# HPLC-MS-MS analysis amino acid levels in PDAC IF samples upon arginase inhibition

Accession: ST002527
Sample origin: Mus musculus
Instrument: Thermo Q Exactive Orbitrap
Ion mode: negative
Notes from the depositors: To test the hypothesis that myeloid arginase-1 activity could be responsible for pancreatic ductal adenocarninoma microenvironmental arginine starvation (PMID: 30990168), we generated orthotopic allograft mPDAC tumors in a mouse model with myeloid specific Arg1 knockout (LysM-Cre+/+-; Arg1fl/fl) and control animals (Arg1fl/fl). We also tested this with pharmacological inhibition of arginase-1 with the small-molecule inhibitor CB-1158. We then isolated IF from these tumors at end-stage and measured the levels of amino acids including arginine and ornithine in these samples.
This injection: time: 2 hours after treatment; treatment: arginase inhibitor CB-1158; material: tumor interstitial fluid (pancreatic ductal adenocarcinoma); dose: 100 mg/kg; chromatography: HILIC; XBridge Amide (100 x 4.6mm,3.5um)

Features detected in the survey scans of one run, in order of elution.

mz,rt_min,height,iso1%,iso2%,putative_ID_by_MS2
61.018,1.20,2.0e6,-,-,
89.025,1.33,5.9e6,-,-,
119.035,1.33,3.7e6,-,-,
88.041,1.33,1.2e6,-,-,
128.035,1.35,1.5e6,-,-,
155.002,1.35,1.3e6,-,-,
61.988,1.35,8.7e5,-,-,
65.014,1.40,4.1e6,-,-,
89.025,1.43,5.5e6,-,-,
60.017,1.43,2.5e6,-,-,
61.988,1.43,8.5e5,-,-,
89.025,1.48,5.6e6,-,-,
60.017,1.53,2.5e6,-,-,
119.035,1.68,3.7e6,-,-,
60.017,1.71,2.5e6,-,-,
65.015,1.76,3.9e6,-,-,
134.895,1.76,2.3e6,-,-,
61.988,1.81,8.8e5,-,-,
89.025,1.84,5.8e6,-,-,
61.018,1.84,2.0e6,-,-,
88.041,1.84,1.2e6,-,-,
155.002,1.86,1.3e6,-,-,
89.025,1.89,5.6e6,-,-,
88.041,2.04,1.1e6,-,-,
116.929,2.04,8.6e5,-,-,
60.017,2.07,2.5e6,-,-,
65.014,2.09,3.9e6,-,-,
89.025,2.17,5.8e6,-,-,
60.017,2.17,2.6e6,-,-,
128.035,2.17,1.5e6,-,-,
89.025,2.25,5.3e6,-,-,
65.015,2.27,3.5e6,-,-,
134.895,2.30,2.7e6,-,-,
116.929,2.32,8.5e5,-,-,
61.018,2.43,2.0e6,-,-,
89.025,2.45,5.7e6,-,-,
208.935,2.45,1.1e6,-,-,
60.017,2.55,2.2e6,-,-,
65.015,2.60,4.3e6,-,-,
155.002,2.60,1.2e6,-,-,
60.017,2.68,2.4e6,-,-,
89.025,2.71,5.6e6,-,-,
155.002,2.73,1.2e6,-,-,
88.041,2.73,1.2e6,-,-,
65.015,2.78,3.6e6,-,-,
61.018,2.78,2.0e6,-,-,
61.018,2.86,1.9e6,-,-,
89.025,2.99,5.3e6,-,-,
65.014,2.99,3.9e6,-,-,
134.895,3.04,4.2e6,-,-,
60.017,3.07,2.6e6,-,-,
89.025,3.09,5.2e6,-,-,
459.294,3.14,3.6e6,28,3,
250.145,3.17,1.9e6,14,-,
465.305,3.19,3.4e6,27,3,
421.227,3.19,1.9e6,21,3,
155.002,3.19,1.4e6,-,-,
395.245,3.19,1.2e6,22,3,
239.060,3.22,5.2e6,-,-,
165.041,3.22,4.2e6,4,7,
60.017,3.22,4.0e6,-,-,
313.079,3.22,2.9e6,-,-,
231.176,3.22,1.3e6,14,-,
105.960,3.22,1.1e6,-,-,
223.028,3.22,9.9e5,-,-,
119.035,3.27,4.1e6,4,-,
136.892,3.27,2.0e6,-,-,
134.895,3.29,6.6e6,-,-,
60.017,3.29,4.4e6,-,-,
60.017,3.34,5.0e6,-,-,
65.015,3.34,3.7e6,-,-,
61.018,3.34,2.4e6,3,-,
265.148,3.36,5.7e7,12,4,
325.185,3.36,3.5e7,19,4,
339.200,3.36,1.2e7,21,5,
445.354,3.36,4.6e6,27,-,
309.174,3.36,4.3e6,16,-,
293.179,3.36,3.7e6,14,7,
353.201,3.36,2.4e6,17,-,
473.384,3.36,1.8e6,30,-,
421.310,3.36,1.1e6,32,40,
311.169,3.39,5.2e7,17,4,
417.090,3.39,1.3e6,74,-,
397.227,3.39,1.0e6,-,-,
417.323,3.41,9.8e8,25,4,
305.216,3.41,1.4e8,18,5,
319.232,3.41,4.2e7,18,4,
400.308,3.41,3.1e7,22,3,
297.153,3.41,2.4e7,18,4,
403.307,3.41,6.9e6,21,-,
415.307,3.41,3.9e6,28,-,
116.929,3.41,2.3e6,-,-,
104.332,3.41,2.3e6,-,-,
417.638,3.41,1.6e6,23,-,
321.044,3.41,1.5e6,-,-,
417.095,3.41,1.4e6,24,-,
199.007,3.41,1.3e6,-,-,
417.560,3.41,1.1e6,34,-,
291.200,3.43,2.5e8,16,4,
393.278,3.43,1.2e8,23,30,
79.957,3.43,8.9e6,-,-,
434.267,3.43,6.0e6,21,-,
374.246,3.43,3.0e6,21,-,
417.549,3.43,1.5e6,-,-,
417.009,3.43,1.4e6,-,-,
283.111,3.43,1.4e6,20,-,
60.016,3.43,1.1e6,-,-,
277.185,3.45,3.1e8,15,4,
410.222,3.45,1.7e6,31,56,
188.987,3.48,1.0e7,7,4,
417.360,3.48,1.7e6,-,-,
79.955,3.48,1.2e6,-,-,
418.355,3.48,8.7e5,-,-,
417.368,3.48,8.7e5,-,-,
389.291,3.50,1.1e8,23,3,
473.218,3.50,1.6e7,29,5,
431.302,3.50,6.5e6,21,-,
331.265,3.50,4.2e6,22,-,
372.276,3.50,3.8e6,25,-,
407.257,3.50,2.7e6,27,34,
417.346,3.50,2.6e6,35,-,
311.296,3.50,2.2e6,16,-,
309.280,3.50,1.5e6,18,-,
327.233,3.52,1.3e7,22,2,
365.247,3.52,9.2e6,20,30,
449.174,3.52,4.1e6,25,31,
65.014,3.52,3.4e6,-,-,
305.249,3.52,2.9e6,25,-,
433.318,3.52,2.6e6,26,-,
329.249,3.52,2.4e6,26,-,
307.264,3.52,2.2e6,19,-,
491.359,3.52,8.7e5,-,-,
283.264,3.55,1.3e8,20,2,
303.233,3.55,8.1e7,20,2,
89.025,3.55,5.8e6,-,-,
409.274,3.55,1.9e6,22,30,
343.285,3.55,1.0e6,23,-,
281.249,3.57,6.2e7,18,-,
172.992,3.57,2.1e7,6,4,
445.200,3.57,2.9e6,22,-,
445.187,3.57,1.9e6,31,-,
301.218,3.57,1.1e6,22,39,
467.316,3.57,1.1e6,-,-,
279.233,3.59,1.2e8,19,2,
421.156,3.59,7.7e6,20,26,
255.233,3.62,2.8e8,17,1,
277.217,3.62,1.0e7,18,6,
315.254,3.62,2.6e6,17,-,
269.249,3.62,1.4e6,20,-,
61.988,3.62,1.3e6,-,-,
153.019,3.62,1.2e6,11,-,
337.237,3.62,1.1e6,21,-,
267.233,3.62,8.6e5,19,-,
253.218,3.64,2.1e7,15,8,
128.035,3.64,1.9e6,-,-,C5H6NO3-
353.210,3.64,1.8e6,21,-,
241.217,3.66,2.0e6,19,-,
347.260,3.66,1.4e6,26,-,
242.013,3.66,1.1e6,-,-,
267.114,3.66,8.5e5,20,-,
227.202,3.69,8.7e6,14,-,
343.228,3.69,3.9e6,25,2,
271.228,3.69,2.9e6,18,-,
249.186,3.69,2.4e6,21,-,
212.002,3.69,1.6e6,7,4,
251.202,3.69,1.6e6,18,-,
225.186,3.71,3.9e6,14,-,
355.205,3.71,2.1e6,22,36,
319.228,3.73,2.4e7,20,2,
144.046,3.73,1.3e7,8,-,
60.017,3.73,4.8e6,-,-,
61.018,3.73,2.6e6,-,-,
321.244,3.73,1.3e6,26,-,
223.171,3.76,4.0e6,15,-,
121.030,3.78,3.4e6,7,-,
199.171,3.78,1.6e6,14,-,
299.260,3.78,1.1e6,16,-,
295.228,3.81,7.6e6,20,1,
297.244,3.81,1.4e6,17,-,
401.041,3.81,1.3e6,15,-,
293.212,3.81,1.1e6,21,5,
305.161,3.81,1.1e6,12,-,
197.155,3.83,1.1e6,13,-,
269.212,3.83,9.7e5,17,-,
112.986,3.88,2.1e6,2,-,
65.015,3.91,3.8e6,-,-,
267.197,3.91,1.1e6,16,-,
279.197,3.96,6.5e6,18,2,
241.181,3.98,5.3e6,13,-,
195.139,3.98,1.8e6,13,-,
126.905,4.01,1.1e7,-,-,
88.041,4.01,1.2e6,-,-,
207.012,4.01,1.0e6,11,-,
239.165,4.03,9.5e6,14,1,
89.025,4.06,6.8e6,-,-,
169.124,4.06,1.6e6,11,-,
385.200,4.08,4.0e7,18,2,
134.895,4.08,1.8e6,-,-,
157.124,4.08,1.6e6,9,-,
237.150,4.08,8.9e5,14,-,
